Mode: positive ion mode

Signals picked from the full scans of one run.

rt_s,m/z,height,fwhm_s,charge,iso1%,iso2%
1001,677.671,1.3e1,4,-,-,-
1002,554.561,3.1e1,13,-,-,-
1002,595.584,2.4e1,6,-,-,-
1002,688.662,1.9e1,6,-,-,-
1002,622.637,2.9e1,4,-,-,-
1002,112.014,2.0e1,2,-,-,-
1002,605.565,1.9e1,4,-,-,-
1002,548.515,1.9e1,7,-,-,-
1002,158.968,1.0e1,5,-,-,-
1002,186.984,7.1e0,4,-,-,-
1003,552.533,3.4e1,4,-,-,-
1003,508.485,1.5e1,6,-,-,-
1003,542.552,1.0e1,5,-,-,-
1003,143.963,1.7e1,5,-,-,-
1004,620.615,3.0e1,4,-,-,-
1004,568.575,2.7e1,6,-,-,-
1004,512.512,1.9e1,5,-,-,-
1004,562.533,1.8e1,5,-,-,-
1004,549.516,1.8e1,6,-,-,-
1004,674.668,1.5e1,5,-,-,-
1004,672.617,1.5e1,6,-,-,-
1004,561.520,1.4e1,4,-,-,-
1004,105.956,1.4e1,5,-,-,-
1004,184.983,1.4e1,9,-,-,-
1004,531.365,9.2e0,7,-,-,-
1004,149.933,9.1e0,11,-,-,-
1004,616.572,3.1e1,4,-,-,-
1004,657.605,1.2e1,3,-,-,-
1004,631.560,9.1e0,4,-,-,-
1004,482.827,7.4e0,4,-,-,-
1005,606.587,3.8e1,6,-,-,-
1005,578.552,3.3e1,11,-,-,-
1005,622.624,3.3e1,8,-,-,-
1005,536.528,2.5e1,3,-,-,-
1005,599.511,1.4e1,4,-,-,-
1005,592.574,3.8e1,9,-,-,-
1005,636.645,2.3e1,3,-,-,-
1005,593.585,2.3e1,6,-,-,-
1006,540.537,3.0e1,11,-,-,-
1006,634.612,2.9e1,8,-,-,-
